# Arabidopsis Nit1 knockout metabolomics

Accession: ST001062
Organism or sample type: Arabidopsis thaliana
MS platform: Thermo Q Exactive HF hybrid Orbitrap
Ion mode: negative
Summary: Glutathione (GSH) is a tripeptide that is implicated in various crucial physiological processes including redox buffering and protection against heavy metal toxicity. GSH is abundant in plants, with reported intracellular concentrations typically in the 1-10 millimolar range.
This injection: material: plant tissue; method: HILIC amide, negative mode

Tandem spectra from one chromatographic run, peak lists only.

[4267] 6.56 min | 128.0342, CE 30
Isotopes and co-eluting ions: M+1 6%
82.0288 17
128.0343 999

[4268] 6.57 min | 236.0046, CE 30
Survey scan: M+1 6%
61.9870 999
142.9975 110

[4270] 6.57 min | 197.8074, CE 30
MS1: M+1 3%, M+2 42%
160.8412 332
162.8382 923
197.8074 999

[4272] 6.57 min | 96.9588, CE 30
79.9562 58
96.9589 999

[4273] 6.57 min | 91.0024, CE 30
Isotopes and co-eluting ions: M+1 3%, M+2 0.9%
53.5577 842
61.9696 999
68.7289 988
74.6155 998

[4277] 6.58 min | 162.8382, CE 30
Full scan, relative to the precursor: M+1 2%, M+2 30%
119.0491 8
162.8383 999

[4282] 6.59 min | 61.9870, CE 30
61.9870 999

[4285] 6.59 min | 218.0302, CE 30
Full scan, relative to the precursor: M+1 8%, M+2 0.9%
72.9918 999
100.0028 586
127.8692 61
159.8593 30

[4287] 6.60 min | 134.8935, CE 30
99.9249 16
134.8936 999

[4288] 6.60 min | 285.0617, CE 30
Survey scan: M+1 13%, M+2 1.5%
109.0283 272
152.0106 104
153.0184 999
285.0618 952

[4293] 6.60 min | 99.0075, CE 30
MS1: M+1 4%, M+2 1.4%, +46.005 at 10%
53.0021 37
71.0125 999
99.0077 80

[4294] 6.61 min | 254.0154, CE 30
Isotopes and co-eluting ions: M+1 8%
61.9870 999
212.9894 24
217.8498 105

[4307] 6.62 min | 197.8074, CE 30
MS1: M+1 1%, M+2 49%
160.8413 331
162.8382 893
197.8074 999

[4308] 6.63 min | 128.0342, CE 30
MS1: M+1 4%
82.0285 15
128.0342 999

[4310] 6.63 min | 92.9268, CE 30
53.7434 10
84.1102 11
92.9268 999

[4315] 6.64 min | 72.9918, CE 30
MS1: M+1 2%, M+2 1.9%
50.8237 14
58.9572 15
62.7944 16
72.9918 999

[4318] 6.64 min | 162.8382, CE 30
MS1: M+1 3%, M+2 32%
119.0492 6
162.8384 999

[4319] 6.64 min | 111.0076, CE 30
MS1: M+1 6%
55.0176 277
83.0126 999
111.0077 220

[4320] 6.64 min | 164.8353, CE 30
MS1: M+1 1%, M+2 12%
75.0075 19
121.0284 6
121.9986 16
150.0271 29
164.8359 999

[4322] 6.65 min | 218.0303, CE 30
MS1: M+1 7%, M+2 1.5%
72.9918 999
100.0028 479

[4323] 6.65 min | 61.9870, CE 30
61.9870 999

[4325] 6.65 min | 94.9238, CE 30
74.9803 14
76.9690 17
94.9239 999

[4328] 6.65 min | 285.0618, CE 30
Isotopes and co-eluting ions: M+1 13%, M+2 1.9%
108.0205 321
109.0284 92
151.0391 20
152.0106 525
153.0184 478
163.0397 17
165.0184 12
285.0618 999

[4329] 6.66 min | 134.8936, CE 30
99.9247 17
134.8936 999

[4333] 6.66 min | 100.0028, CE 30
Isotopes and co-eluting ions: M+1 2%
72.9918 999

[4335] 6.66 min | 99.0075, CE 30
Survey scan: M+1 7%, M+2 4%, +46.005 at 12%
53.0020 20
71.0126 999
99.0073 60

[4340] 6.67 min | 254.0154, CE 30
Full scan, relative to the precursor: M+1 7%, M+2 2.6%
61.9870 999
217.8498 104

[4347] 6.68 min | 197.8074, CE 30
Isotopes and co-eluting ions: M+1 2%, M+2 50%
160.8413 385
162.8383 988
197.8075 999

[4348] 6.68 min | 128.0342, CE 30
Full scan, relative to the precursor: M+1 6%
66.9242 10
82.0284 19
84.0443 12
128.0342 999

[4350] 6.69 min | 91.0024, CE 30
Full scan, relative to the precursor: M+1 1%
91.0286 999

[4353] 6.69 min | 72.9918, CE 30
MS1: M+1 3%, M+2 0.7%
54.7838 18
72.9918 999

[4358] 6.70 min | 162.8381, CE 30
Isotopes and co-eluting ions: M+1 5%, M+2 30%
61.9870 209
162.8383 999

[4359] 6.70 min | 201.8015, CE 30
164.8353 990
166.8323 328
201.8016 999

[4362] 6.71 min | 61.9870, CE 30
61.9870 999

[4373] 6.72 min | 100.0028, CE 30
51.4735 175
52.7912 176
63.5028 152
72.8360 158
72.9918 999
74.0500 155
75.4460 154
85.6952 153

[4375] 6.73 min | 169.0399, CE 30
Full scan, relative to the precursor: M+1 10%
168.9964 8
169.0053 5
169.0130 6
169.0399 999
169.0659 5
169.0741 11

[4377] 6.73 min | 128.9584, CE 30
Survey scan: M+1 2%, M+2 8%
55.7779 892
60.1155 850
68.5322 999
115.2091 848

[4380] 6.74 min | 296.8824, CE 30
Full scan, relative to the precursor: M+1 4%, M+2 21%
128.9585 999

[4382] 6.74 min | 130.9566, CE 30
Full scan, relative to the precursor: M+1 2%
51.5791 744
58.0348 999
97.6941 681

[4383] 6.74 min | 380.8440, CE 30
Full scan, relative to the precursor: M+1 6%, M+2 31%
128.9585 999

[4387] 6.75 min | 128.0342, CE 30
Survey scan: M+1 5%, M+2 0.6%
82.0286 15
128.0342 999

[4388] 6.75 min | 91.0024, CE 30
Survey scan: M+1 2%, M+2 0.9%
50.1478 861
50.8959 905
53.4937 954
64.5976 779
65.8949 987
68.5934 999
71.3465 893

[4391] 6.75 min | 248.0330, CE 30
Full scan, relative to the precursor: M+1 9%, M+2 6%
72.0077 38
147.0442 170
164.0709 999

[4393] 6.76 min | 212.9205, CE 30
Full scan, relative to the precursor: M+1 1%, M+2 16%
55.0292 32
64.9690 193
128.9585 999
149.1155 176
197.9895 32

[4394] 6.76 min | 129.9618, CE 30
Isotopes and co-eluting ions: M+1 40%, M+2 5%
64.4046 918
67.5397 880
76.6342 932
105.5409 999

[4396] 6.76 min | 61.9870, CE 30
61.9870 999

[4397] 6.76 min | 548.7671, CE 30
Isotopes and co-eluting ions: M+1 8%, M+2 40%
128.9585 999
212.9208 47
296.8838 66

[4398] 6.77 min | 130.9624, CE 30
64.1566 999
72.2110 983

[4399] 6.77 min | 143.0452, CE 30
78.9744 715
124.9870 999

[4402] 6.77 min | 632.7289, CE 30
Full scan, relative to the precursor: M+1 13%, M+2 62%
128.9585 999
212.9213 46
296.8829 118

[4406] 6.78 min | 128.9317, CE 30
64.3085 989
89.7348 885
96.1261 999
